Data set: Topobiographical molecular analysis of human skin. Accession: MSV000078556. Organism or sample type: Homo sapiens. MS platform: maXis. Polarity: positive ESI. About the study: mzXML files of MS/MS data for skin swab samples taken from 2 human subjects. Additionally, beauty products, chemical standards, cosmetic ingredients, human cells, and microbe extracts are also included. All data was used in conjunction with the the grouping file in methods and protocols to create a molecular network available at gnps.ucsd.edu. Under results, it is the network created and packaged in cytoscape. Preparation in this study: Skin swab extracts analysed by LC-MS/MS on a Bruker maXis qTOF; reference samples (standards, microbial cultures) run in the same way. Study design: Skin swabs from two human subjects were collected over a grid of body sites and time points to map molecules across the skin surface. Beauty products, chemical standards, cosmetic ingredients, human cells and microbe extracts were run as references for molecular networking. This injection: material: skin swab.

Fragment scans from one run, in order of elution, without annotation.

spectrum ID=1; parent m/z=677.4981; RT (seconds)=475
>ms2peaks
- 187.1330 → 19.2
- 253.1584 → 22.2
- 254.2794 → 22.2
- 263.1725 → 20.2
- 277.1147 → 23.2
- 298.7251 → 27.3
- 323.2201 → 21.2
- 337.1085 → 68.7
- 338.0922 → 19.2
- 365.1366 → 100.0
- 366.1424 → 38.4
- 449.3141 → 21.2
- 485.2585 → 17.2
- 512.3456 → 23.2
- 582.4942 → 14.1
- 598.4959 → 20.2
- 599.5115 → 20.2
- 675.4092 → 16.2
- 675.4434 → 22.2
- 675.4788 → 18.2
- 675.4975 → 27.3
- 675.5168 → 18.2

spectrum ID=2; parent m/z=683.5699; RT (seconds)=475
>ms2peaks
- 117.0891 → 36.4
- 141.1153 → 67.3
- 142.0923 → 36.4
- 177.1126 → 43.6
- 178.0082 → 36.4
- 219.1246 → 29.1
- 221.1384 → 61.8
- 233.0962 → 43.6
- 265.1646 → 56.4
- 267.0863 → 34.6
- 267.1968 → 36.4
- 268.2508 → 38.2
- 269.2808 → 60.0
- 283.1643 → 34.6
- 313.3109 → 100.0
- 314.3093 → 34.6
- 328.7480 → 43.6
- 357.3474 → 30.9
- 358.3316 → 38.2
- 365.1390 → 47.3
- 366.1371 → 58.2
- 383.2741 → 34.6
- 398.2550 → 38.2
- 415.2555 → 40.0
- 459.2769 → 65.4
- 486.2684 → 34.6
- 498.3880 → 34.6
- 527.4454 → 40.0
- 528.3590 → 36.4
- 529.2836 → 23.6
- 559.4119 → 52.7
- 559.4542 → 36.4
- 603.4415 → 43.6
- 639.4989 → 76.4
- 680.6908 → 36.4
- 681.4551 → 58.2

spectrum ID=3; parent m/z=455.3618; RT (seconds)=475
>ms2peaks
- 115.1125 → 17.6
- 117.0930 → 14.4
- 131.0855 → 16.8
- 141.1091 → 13.6
- 169.0442 → 17.6
- 173.1515 → 17.6
- 174.1617 → 15.2
- 176.1324 → 15.2
- 200.1227 → 16.8
- 209.0256 → 15.2
- 214.1588 → 16.0
- 231.1955 → 32.0
- 233.1687 → 16.0
- 243.1803 → 27.2
- 251.1820 → 16.8
- 289.2367 → 15.2
- 290.2369 → 28.8
- 298.7320 → 17.6
- 311.2096 → 15.2
- 327.0748 → 20.0
- 361.2769 → 17.6
- 361.3325 → 100.0
- 362.3305 → 14.4
- 378.3591 → 64.8
- 397.3390 → 30.4
- 407.3062 → 16.0
- 409.2527 → 18.4
- 410.3112 → 15.2
- 411.7220 → 15.2
- 438.3537 → 13.6
- 441.2950 → 14.4
- 445.3068 → 15.2
- 452.8441 → 16.0
- 453.2231 → 16.0
- 453.2729 → 14.4
- 453.8304 → 15.2

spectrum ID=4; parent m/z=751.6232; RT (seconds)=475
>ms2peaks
- 115.1125 → 70.2
- 117.0894 → 54.8
- 173.1539 → 100.0
- 174.1591 → 29.8
- 175.1268 → 42.9
- 177.7801 → 33.3
- 205.0834 → 31.0
- 217.1807 → 28.6
- 233.1709 → 34.5
- 251.1901 → 28.6
- 293.1537 → 31.0
- 298.7457 → 26.2
- 311.2201 → 29.8
- 347.2794 → 27.4
- 365.1365 → 41.7
- 385.3163 → 28.6
- 386.7812 → 27.4
- 387.1215 → 26.2
- 479.2478 → 28.6
- 543.3795 → 29.8
- 669.5276 → 28.6
- 675.4619 → 34.5
- 741.8873 → 39.3
- 743.0524 → 79.8
- 743.5472 → 44.0
- 744.0576 → 46.4
- 749.4139 → 88.1
- 749.5390 → 32.1

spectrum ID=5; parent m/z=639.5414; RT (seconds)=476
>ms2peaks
- 111.1116 → 11.0
- 117.0915 → 16.5
- 131.0685 → 22.0
- 133.0863 → 69.0
- 139.1469 → 15.0
- 141.1113 → 19.5
- 161.1209 → 21.0
- 170.1938 → 16.5
- 177.1113 → 79.0
- 178.1202 → 18.0
- 179.1184 → 11.0
- 221.1393 → 40.0
- 222.1417 → 12.0
- 225.2579 → 28.5
- 265.1678 → 43.5
- 269.2830 → 12.0
- 288.1879 → 15.0
- 309.1959 → 27.0
- 309.2846 → 12.5
- 313.3099 → 100.0
- 327.2044 → 15.0
- 353.2051 → 16.0
- 357.3374 → 44.5
- 358.3385 → 16.0
- 415.2534 → 40.0
- 416.2580 → 14.0
- 420.3594 → 11.5
- 465.7712 → 11.5
- 515.3958 → 33.5
- 545.4681 → 15.5
- 559.4196 → 72.5
- 560.4204 → 29.0
- 561.4237 → 12.0
- 595.4818 → 31.5
- 636.4253 → 20.5
- 636.4669 → 15.0

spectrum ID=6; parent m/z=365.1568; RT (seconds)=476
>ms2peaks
- 105.0300 → 71.1
- 105.0688 → 71.1
- 111.1163 → 53.3
- 119.0839 → 48.9
- 122.0286 → 42.2
- 131.0842 → 40.0
- 147.1103 → 46.7
- 153.1710 → 42.2
- 159.1126 → 77.8
- 166.0871 → 55.6
- 199.0217 → 46.7
- 201.1477 → 42.2
- 241.1198 → 44.4
- 241.1816 → 42.2
- 242.2015 → 57.8
- 243.0904 → 100.0
- 255.2059 → 82.2
- 307.1927 → 51.1

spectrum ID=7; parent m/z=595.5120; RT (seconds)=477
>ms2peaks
- 111.1170 → 9.7
- 117.0895 → 7.7
- 127.1492 → 6.9
- 133.0851 → 69.1
- 134.0905 → 16.2
- 135.0975 → 7.3
- 141.1607 → 10.9
- 155.1812 → 7.7
- 177.1114 → 100.0
- 178.1117 → 9.5
- 217.1396 → 7.3
- 221.1380 → 47.8
- 225.2554 → 9.3
- 239.1470 → 11.3
- 265.1638 → 7.9
- 266.1701 → 12.1
- 269.2864 → 20.8
- 270.2864 → 8.9
- 283.1740 → 15.6
- 309.1917 → 13.4
- 313.3102 → 47.4
- 314.3134 → 8.7
- 353.2162 → 14.4
- 357.3354 → 25.9
- 358.3381 → 13.0
- 371.2275 → 57.1
- 372.2333 → 8.7
- 427.3389 → 13.2
- 471.3693 → 11.5
- 472.3617 → 9.1
- 507.2958 → 7.1
- 515.3906 → 53.6
- 516.3946 → 20.2
- 517.4021 → 8.5
- 529.2683 → 6.7
- 551.4518 → 14.6

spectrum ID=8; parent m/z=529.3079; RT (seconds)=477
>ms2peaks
- 131.0080 → 25.0
- 132.1003 → 29.8
- 142.9378 → 100.0
- 203.1405 → 23.8
- 209.0111 → 22.6
- 233.1823 → 25.0
- 239.1497 → 66.7
- 240.1483 → 20.2
- 300.2939 → 22.6
- 309.2415 → 32.1
- 313.2822 → 23.8
- 315.2913 → 22.6
- 337.2117 → 25.0
- 340.2817 → 26.2
- 353.2090 → 23.8
- 361.2725 → 17.9
- 381.2992 → 35.7
- 405.2995 → 19.0
- 405.3596 → 57.1
- 406.3528 → 19.0
- 409.3270 → 15.5
- 425.3244 → 32.1
- 449.3831 → 41.7
- 450.3259 → 33.3
- 450.4156 → 96.5
- 451.4170 → 75.0
- 452.4252 → 22.6
- 490.1665 → 27.4
- 508.3437 → 22.6
- 527.4050 → 17.9

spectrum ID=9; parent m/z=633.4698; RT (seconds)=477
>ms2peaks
- 299.2888 → 29.8
- 349.2632 → 31.3
- 426.3235 → 29.8
- 427.3443 → 29.8
- 448.9937 → 31.3
- 464.0007 → 32.8
- 537.4396 → 41.8
- 540.4600 → 28.3
- 554.4669 → 73.1
- 556.4625 → 20.9
- 564.1759 → 28.3
- 615.4050 → 31.3
- 631.0459 → 29.8
- 631.4807 → 100.0

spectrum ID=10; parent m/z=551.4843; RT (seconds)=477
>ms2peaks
- 111.1154 → 11.8
- 113.1034 → 5.8
- 113.1323 → 8.3
- 133.0862 → 46.5
- 134.0905 → 13.1
- 139.1500 → 8.5
- 141.1661 → 7.3
- 152.8931 → 5.5
- 155.1780 → 13.1
- 162.9784 → 5.5
- 175.0982 → 8.0
- 177.1119 → 42.5
- 179.1133 → 6.0
- 195.1269 → 10.3
- 221.1387 → 14.6
- 225.2606 → 6.3
- 240.1606 → 5.8
- 242.1334 → 5.8
- 247.9438 → 6.0
- 265.1678 → 7.8
- 269.2830 → 18.6
- 283.1736 → 10.3
- 313.3095 → 31.7
- 327.2002 → 40.7
- 328.2036 → 9.5
- 357.3369 → 29.4
- 419.3694 → 6.8
- 427.3375 → 100.0
- 428.3421 → 16.1
- 429.3444 → 5.8
- 457.7607 → 6.3
- 471.3615 → 18.6
- 472.3634 → 11.3
- 507.2978 → 33.4
- 508.4307 → 8.3
- 509.2954 → 6.3

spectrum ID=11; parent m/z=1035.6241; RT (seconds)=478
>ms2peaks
- 142.9383 → 5.4
- 251.1567 → 3.3
- 361.2542 → 3.6
- 392.1840 → 2.8
- 409.3297 → 4.9
- 420.3064 → 3.0
- 427.3394 → 7.2
- 428.3343 → 9.9
- 443.2991 → 2.1
- 450.7944 → 3.1
- 451.4225 → 2.4
- 507.3939 → 3.3
- 511.3830 → 2.8
- 524.2039 → 3.1
- 529.2789 → 100.0
- 530.2841 → 30.8
- 531.2775 → 13.9
- 531.4161 → 4.6
- 532.2937 → 2.5
- 545.2437 → 3.6
- 547.2554 → 1.9
- 548.2404 → 2.7
- 552.3458 → 3.6
- 553.3389 → 3.0
- 574.3010 → 2.2
- 617.3316 → 1.9
- 935.6429 → 2.4
- 976.5612 → 3.0
- 984.4613 → 2.8
- 1005.0599 → 2.8
- 1031.5447 → 2.1
- 1033.5427 → 2.7

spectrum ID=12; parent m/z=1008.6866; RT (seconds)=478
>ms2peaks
- 133.0838 → 2.3
- 159.0982 → 2.8
- 181.1519 → 3.0
- 195.1257 → 2.6
- 205.1004 → 2.5
- 251.0433 → 2.5
- 273.1377 → 2.2
- 311.1955 → 2.3
- 311.2978 → 2.1
- 405.3577 → 2.2
- 409.3188 → 3.9
- 422.3838 → 3.9
- 423.3857 → 8.3
- 427.2541 → 2.1
- 427.3410 → 100.0
- 428.3423 → 18.7
- 429.3434 → 4.8
- 471.2925 → 3.1
- 502.3469 → 3.6
- 503.3422 → 1.7
- 504.3525 → 1.6
- 507.2945 → 30.7
- 508.2451 → 2.5
- 508.2985 → 7.2
- 509.2894 → 3.4
- 509.3105 → 3.6
- 523.2605 → 4.6
- 529.2817 → 23.6
- 530.2799 → 9.6
- 533.2555 → 2.3
- 553.3436 → 2.4
- 573.3013 → 1.7
- 928.6772 → 1.6
- 931.6898 → 1.5
- 933.6285 → 7.3
- 934.6240 → 2.8

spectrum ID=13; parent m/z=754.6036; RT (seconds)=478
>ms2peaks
- 97.1007 → 4.2
- 101.0924 → 4.8
- 115.1093 → 14.0
- 116.1172 → 7.1
- 117.0902 → 5.5
- 118.0966 → 4.1
- 166.1332 → 4.1
- 173.1520 → 17.0
- 175.1323 → 6.0
- 231.1972 → 8.5
- 233.1749 → 6.5
- 269.7148 → 4.8
- 327.7646 → 4.1
- 364.3064 → 7.6
- 371.2415 → 3.9
- 387.2662 → 6.4
- 388.2723 → 4.1
- 529.2786 → 7.6
- 530.2794 → 5.1
- 625.4101 → 4.1
- 743.0505 → 7.3
- 747.4971 → 4.2
- 751.4100 → 4.2
- 751.5755 → 82.8
- 752.0729 → 100.0
- 752.4916 → 5.0
- 752.5793 → 41.6
- 753.0806 → 26.0

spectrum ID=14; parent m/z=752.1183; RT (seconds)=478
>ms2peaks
- 115.1113 → 100.0
- 117.0912 → 42.7
- 145.1228 → 41.6
- 159.1020 → 27.0
- 173.1544 → 97.7
- 174.1538 → 52.8
- 175.1357 → 36.0
- 231.1965 → 57.3
- 233.1708 → 25.8
- 261.2055 → 31.5
- 269.7148 → 25.8
- 272.1954 → 29.2
- 289.2298 → 32.6
- 295.7054 → 28.1
- 333.7487 → 30.3
- 358.7532 → 25.8
- 365.1343 → 31.5
- 365.2937 → 28.1
- 369.2503 → 29.2
- 529.2736 → 30.3
- 601.4406 → 41.6
- 613.4823 → 24.7
- 679.4648 → 41.6
- 743.0466 → 61.8
- 743.5703 → 46.1
- 744.5538 → 24.7
- 745.5252 → 27.0
- 746.0444 → 36.0
- 749.0471 → 29.2
- 749.4120 → 42.7
- 749.5226 → 60.7
- 750.3952 → 48.3

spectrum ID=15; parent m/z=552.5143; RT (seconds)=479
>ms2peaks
- 108.9578 → 5.8
- 111.1128 → 11.1
- 113.1319 → 5.8
- 123.9402 → 5.8
- 127.1491 → 8.3
- 133.0868 → 50.0
- 141.1619 → 10.6
- 146.0945 → 6.3
- 159.0280 → 6.6
- 173.1530 → 6.3
- 177.1112 → 52.6
- 221.1350 → 16.9
- 223.1425 → 5.8
- 225.2549 → 12.6
- 239.1521 → 9.3
- 265.1650 → 9.3
- 269.2809 → 9.6
- 283.1785 → 15.7
- 313.3110 → 21.7
- 314.2985 → 8.3
- 327.2023 → 43.2
- 328.2096 → 9.3
- 357.3350 → 18.4
- 419.3788 → 7.6
- 427.3405 → 99.0
- 428.3418 → 26.0
- 463.4028 → 8.6
- 471.3639 → 23.5
- 471.8151 → 6.1
- 472.3725 → 7.6
- 505.6669 → 5.8
- 507.2970 → 34.4
- 507.4264 → 100.0
- 508.3053 → 13.6
- 508.4279 → 23.2
- 525.4355 → 6.1

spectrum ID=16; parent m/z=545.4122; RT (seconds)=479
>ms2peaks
- 133.0871 → 37.3
- 134.9629 → 47.4
- 135.0877 → 35.6
- 136.9543 → 33.9
- 148.9754 → 32.2
- 150.9841 → 32.2
- 157.1198 → 33.9
- 162.9761 → 30.5
- 164.9821 → 42.4
- 173.0563 → 33.9
- 177.1154 → 35.6
- 206.1446 → 44.1
- 215.1579 → 40.7
- 235.1588 → 69.5
- 239.1451 → 32.2
- 240.1587 → 25.4
- 298.2676 → 27.1
- 322.2237 → 37.3
- 333.3058 → 33.9
- 363.9612 → 40.7
- 405.3687 → 39.0
- 450.3887 → 59.3
- 450.4153 → 59.3
- 463.2757 → 27.1
- 464.2690 → 40.7
- 465.2763 → 25.4
- 466.4100 → 100.0
- 466.4581 → 32.2
- 468.4148 → 25.4
- 507.4836 → 37.3
- 526.4642 → 32.2
- 542.4938 → 30.5
- 542.5746 → 33.9
- 542.8946 → 37.3
- 543.2267 → 83.0
- 543.3728 → 55.9

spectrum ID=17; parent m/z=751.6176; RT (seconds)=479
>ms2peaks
- 115.0763 → 13.8
- 115.1118 → 49.4
- 117.0909 → 36.2
- 118.0945 → 15.1
- 121.0642 → 13.2
- 139.9274 → 18.4
- 145.1228 → 15.1
- 173.1523 → 100.0
- 174.1571 → 19.7
- 175.1330 → 22.4
- 231.1947 → 41.5
- 233.1721 → 27.6
- 261.2056 → 15.8
- 365.1284 → 19.7
- 385.8005 → 13.8
- 414.8382 → 14.5
- 445.3157 → 13.8
- 509.8287 → 13.2
- 529.2761 → 39.5
- 561.2851 → 13.8
- 563.3737 → 13.8
- 601.4457 → 21.1
- 743.0535 → 15.1
- 743.5708 → 18.4
- 744.0670 → 15.8
- 746.9647 → 13.8
- 749.4098 → 56.6
- 749.5019 → 17.1

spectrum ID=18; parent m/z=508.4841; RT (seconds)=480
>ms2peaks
- 127.1457 → 1.1
- 133.0858 → 6.6
- 135.0853 → 1.1
- 141.1704 → 1.4
- 149.1356 → 1.2
- 161.1231 → 1.2
- 177.1133 → 12.3
- 203.1802 → 1.2
- 221.1352 → 2.7
- 225.2544 → 2.9
- 226.2119 → 1.8
- 231.1969 → 1.7
- 239.1464 → 5.1
- 240.1494 → 1.5
- 265.1711 → 1.2
- 269.2845 → 1.5
- 283.1778 → 10.7
- 284.1795 → 2.8
- 285.1819 → 1.2
- 308.1587 → 1.1
- 313.3124 → 5.5
- 314.3195 → 1.3
- 357.2861 → 1.3
- 357.3319 → 1.5
- 408.3683 → 1.4
- 426.8328 → 1.3
- 427.2880 → 1.3
- 427.3401 → 100.0
- 428.3427 → 26.9
- 429.3484 → 5.7
- 430.3513 → 1.6
- 451.3223 → 1.2
- 463.4005 → 17.1
- 464.3974 → 7.1
- 486.8095 → 1.7
- 506.3421 → 1.6

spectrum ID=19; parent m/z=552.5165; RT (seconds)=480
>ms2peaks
- 133.0874 → 12.3
- 134.0866 → 18.0
- 136.1168 → 17.2
- 141.1152 → 19.7
- 173.0405 → 15.6
- 221.1362 → 15.6
- 225.2588 → 11.5
- 266.2487 → 18.0
- 283.1852 → 16.4
- 302.2334 → 15.6
- 347.7749 → 16.4
- 375.3596 → 15.6
- 390.3043 → 22.1
- 396.4201 → 15.6
- 427.3395 → 100.0
- 428.3427 → 55.7
- 429.3558 → 16.4
- 462.3461 → 12.3
- 471.3636 → 70.5
- 472.3708 → 23.0
- 473.3712 → 10.7
- 506.8925 → 15.6
- 507.2984 → 23.8
- 507.4254 → 34.5
- 508.4301 → 25.4
- 529.9871 → 17.2
- 536.5248 → 18.0
- 536.9808 → 15.6
- 537.3725 → 16.4
- 537.9949 → 17.2

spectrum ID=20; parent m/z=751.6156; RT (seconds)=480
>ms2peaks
- 115.0741 → 19.1
- 115.1114 → 38.3
- 116.1130 → 17.7
- 117.0902 → 56.7
- 157.1133 → 15.6
- 159.1377 → 26.2
- 173.1532 → 100.0
- 175.1346 → 36.9
- 176.1404 → 14.9
- 177.1339 → 15.6
- 203.1632 → 15.6
- 231.1974 → 22.7
- 233.1768 → 33.3
- 248.2132 → 17.0
- 261.0899 → 14.9
- 269.7213 → 17.0
- 312.2240 → 16.3
- 339.3143 → 15.6
- 511.3696 → 19.1
- 523.2602 → 17.0
- 529.2688 → 15.6
- 601.8503 → 17.0
- 693.0815 → 19.1
- 743.0560 → 29.8
- 743.5636 → 29.1
- 744.0703 → 15.6
- 746.5245 → 17.0
- 747.0751 → 17.0
- 749.4136 → 63.1

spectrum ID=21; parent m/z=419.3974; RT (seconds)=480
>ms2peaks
- 107.0692 → 17.3
- 111.0429 → 7.8
- 111.1125 → 9.0
- 113.1479 → 10.2
- 127.1502 → 16.1
- 133.0847 → 58.1
- 141.1616 → 14.1
- 151.0930 → 21.6
- 169.1838 → 7.5
- 177.1132 → 29.8
- 194.1020 → 8.2
- 194.1408 → 8.6
- 195.1222 → 100.0
- 196.1266 → 12.2
- 250.0898 → 8.6
- 269.2807 → 10.2
- 303.2677 → 10.2
- 313.3088 → 10.2
- 375.3499 → 7.8
- 405.3542 → 14.9
- 417.2063 → 8.2

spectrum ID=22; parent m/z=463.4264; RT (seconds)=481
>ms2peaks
- 113.1320 → 8.0
- 114.1355 → 5.0
- 133.0860 → 93.5
- 134.0878 → 9.0
- 139.1453 → 7.0
- 141.1637 → 8.5
- 151.0964 → 16.2
- 153.1636 → 5.2
- 169.1889 → 8.0
- 177.1115 → 51.2
- 178.1140 → 7.0
- 183.2128 → 12.4
- 195.1227 → 30.8
- 201.1590 → 5.5
- 207.1241 → 5.2
- 220.1292 → 6.2
- 221.1396 → 19.4
- 225.2568 → 17.9
- 226.2642 → 5.2
- 239.1478 → 100.0
- 240.1514 → 11.4
- 241.1660 → 5.5
- 269.2805 → 8.5
- 284.2491 → 5.2
- 313.3064 → 37.6
- 314.3097 → 9.4
- 357.3323 → 9.2
- 358.3300 → 5.2
- 375.3463 → 14.4
- 376.3484 → 7.7
- 419.3731 → 58.9
- 420.3718 → 21.1
- 421.3727 → 8.2
- 425.4454 → 5.5
- 427.3257 → 5.5
- 461.3552 → 5.2

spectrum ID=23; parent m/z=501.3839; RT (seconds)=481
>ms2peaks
- 133.0862 → 3.9
- 139.0374 → 3.2
- 173.1451 → 3.2
- 177.0968 → 4.7
- 195.1204 → 13.3
- 196.1181 → 4.4
- 205.1944 → 3.4
- 215.1323 → 3.4
- 219.1716 → 3.2
- 221.1096 → 3.7
- 271.2650 → 2.9
- 277.2007 → 3.7
- 285.2455 → 5.5
- 298.2200 → 3.7
- 299.3004 → 3.4
- 301.2594 → 3.4
- 343.7157 → 3.9
- 365.8980 → 3.4
- 405.3557 → 100.0
- 406.3601 → 36.6
- 407.3679 → 7.2
- 419.8469 → 2.5
- 422.3845 → 8.6
- 423.3823 → 5.2
- 441.3299 → 3.9
- 456.1966 → 3.2
- 465.3575 → 3.0
- 499.3846 → 3.5

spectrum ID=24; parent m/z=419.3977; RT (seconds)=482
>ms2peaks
- 89.0583 → 5.8
- 107.0712 → 8.8
- 111.1152 → 4.8
- 113.1303 → 7.9
- 127.1488 → 4.3
- 133.0273 → 4.2
- 133.0857 → 46.6
- 134.0888 → 4.0
- 141.1621 → 4.8
- 142.1135 → 3.1
- 151.0970 → 14.5
- 153.1684 → 3.4
- 155.1780 → 3.1
- 156.1800 → 3.1
- 169.1997 → 4.0
- 170.2014 → 3.7
- 177.1119 → 24.8
- 178.1161 → 6.4
- 183.2084 → 5.1
- 195.1221 → 100.0
- 196.1271 → 19.9
- 197.1233 → 3.1
- 225.2561 → 4.3
- 233.1611 → 3.4
- 249.2539 → 3.4
- 269.2880 → 8.4
- 297.1119 → 3.7
- 311.2935 → 3.4
- 313.3084 → 8.0
- 331.3250 → 3.7
- 375.3474 → 5.1
- 376.3475 → 5.1
- 377.3211 → 4.5
- 377.3559 → 3.1
- 414.8499 → 3.7
- 416.3008 → 3.1

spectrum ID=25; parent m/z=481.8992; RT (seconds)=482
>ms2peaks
- 115.1132 → 11.9
- 117.0912 → 5.6
- 133.0841 → 10.6
- 173.1540 → 26.1
- 175.1337 → 10.2
- 203.1630 → 5.0
- 214.1601 → 5.4
- 231.1935 → 10.2
- 233.1765 → 6.3
- 239.1497 → 10.8
- 240.7524 → 4.6
- 243.1800 → 4.8
- 270.2206 → 4.8
- 270.7212 → 5.0
- 272.1985 → 8.3
- 289.2375 → 10.8
- 298.7433 → 14.0
- 301.2178 → 4.6
- 356.7866 → 4.8
- 365.7951 → 5.2
- 397.3268 → 4.8
- 405.3577 → 11.2
- 407.2943 → 4.6
- 423.3481 → 4.4
- 463.4003 → 100.0
- 464.4011 → 29.6
- 465.4043 → 6.2
- 473.3601 → 4.8
- 474.3572 → 4.8
- 476.8851 → 4.8
- 480.3336 → 6.3

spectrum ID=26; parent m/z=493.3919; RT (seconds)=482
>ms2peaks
- 115.1115 → 28.2
- 117.0897 → 11.2
- 173.1543 → 58.6
- 175.1335 → 9.2
- 214.1547 → 35.3
- 231.1954 → 26.1
- 241.1976 → 19.2
- 243.1760 → 42.2
- 251.1877 → 9.8
- 269.7216 → 18.4
- 270.2191 → 13.8
- 272.6985 → 14.4
- 289.2355 → 14.9
- 298.7317 → 14.9
- 298.7557 → 9.2
- 299.2440 → 13.2
- 301.7184 → 12.9
- 328.2661 → 11.8
- 330.2358 → 11.2
- 371.2388 → 12.1
- 405.3224 → 9.8
- 445.3157 → 9.8
- 481.8703 → 51.7
- 482.3724 → 37.1
- 482.8733 → 31.6
- 484.3481 → 100.0
- 484.8524 → 49.7
- 485.3525 → 23.0
- 490.3840 → 14.1
- 490.8883 → 23.8

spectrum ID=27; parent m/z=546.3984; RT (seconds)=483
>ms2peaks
- 133.0829 → 1.5
- 134.0866 → 1.5
- 177.1098 → 5.9
- 190.9022 → 1.5
- 211.2515 → 1.6
- 215.0382 → 2.1
- 239.1490 → 11.8
- 240.1500 → 1.5
- 255.2675 → 1.5
- 293.1808 → 1.5
- 298.3436 → 1.5
- 299.2920 → 2.8
- 300.2998 → 2.4
- 337.1080 → 1.2
- 344.3227 → 1.6
- 361.3359 → 1.6
- 397.3269 → 1.5
- 405.3499 → 2.1
- 411.3613 → 1.5
- 449.3834 → 100.0
- 450.3867 → 34.5
- 451.3904 → 8.5
- 452.3930 → 2.8
- 466.4098 → 55.2
- 467.4147 → 11.0
- 468.4100 → 3.2
- 469.4383 → 1.8
- 471.3654 → 7.2
- 536.9944 → 2.0
- 543.3896 → 2.3

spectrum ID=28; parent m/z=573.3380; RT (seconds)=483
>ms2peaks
- 142.9381 → 38.2
- 143.1060 → 13.8
- 195.0590 → 9.9
- 228.2077 → 10.5
- 265.1046 → 12.2
- 275.2478 → 12.2
- 283.1173 → 15.5
- 283.1721 → 21.0
- 283.2678 → 10.5
- 309.2449 → 13.3
- 361.2697 → 9.4
- 381.2992 → 10.5
- 405.2930 → 14.4
- 414.7691 → 12.2
- 425.3165 → 15.5
- 449.3836 → 13.8
- 450.3250 → 11.6
- 450.3867 → 19.9
- 453.3531 → 14.4
- 469.3523 → 24.3
- 490.3513 → 12.2
- 494.3460 → 9.4
- 494.4399 → 100.0
- 495.4425 → 36.5
- 496.4367 → 10.5
- 496.4854 → 11.6
- 504.3262 → 11.6
- 520.8724 → 12.7
- 570.4529 → 7.7

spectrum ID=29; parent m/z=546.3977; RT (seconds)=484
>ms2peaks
- 127.1435 → 1.1
- 133.0860 → 3.5
- 143.0062 → 1.2
- 151.0976 → 1.1
- 177.1084 → 1.8
- 199.1311 → 1.3
- 211.2361 → 1.1
- 212.2458 → 1.9
- 220.7434 → 1.1
- 221.1385 → 1.2
- 239.1494 → 5.9
- 240.1497 → 2.7
- 241.1569 → 1.1
- 268.1890 → 1.3
- 283.1710 → 1.1
- 299.2934 → 2.3
- 343.3189 → 1.8
- 362.3208 → 1.2
- 363.2978 → 1.1
- 367.1924 → 1.1
- 381.7305 → 1.3
- 400.7268 → 1.4
- 449.3845 → 100.0
- 450.3871 → 25.8
- 451.3905 → 5.5
- 452.3962 → 1.1
- 465.2609 → 1.1
- 466.2435 → 1.1
- 466.3036 → 1.1
- 466.4103 → 48.7
- 467.4139 → 11.0
- 468.4087 → 1.7
- 471.3651 → 4.9
- 536.9855 → 1.2
- 543.3826 → 1.7
- 544.3932 → 1.5

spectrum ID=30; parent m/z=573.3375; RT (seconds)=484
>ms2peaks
- 142.9402 → 40.8
- 143.9421 → 12.7
- 216.9522 → 12.1
- 217.1836 → 14.0
- 239.0839 → 12.7
- 240.0930 → 13.4
- 243.1214 → 20.4
- 283.1208 → 14.0
- 283.1813 → 8.9
- 317.2431 → 21.7
- 317.2785 → 15.3
- 321.1325 → 12.1
- 361.2718 → 11.5
- 405.3143 → 11.5
- 425.3280 → 12.7
- 438.1574 → 12.7
- 444.2796 → 13.4
- 449.3265 → 12.1
- 449.3832 → 15.3
- 450.3936 → 12.7
- 453.3575 → 23.6
- 454.8603 → 12.7
- 469.3526 → 14.7
- 470.3673 → 8.3
- 485.2493 → 12.7
- 493.3527 → 15.3
- 493.4137 → 11.5
- 494.4445 → 100.0
- 494.5139 → 12.1
- 495.4445 → 55.4
- 496.4444 → 10.8
- 509.9680 → 13.4
- 556.5051 → 12.1
- 571.2807 → 10.2
- 571.4245 → 12.1
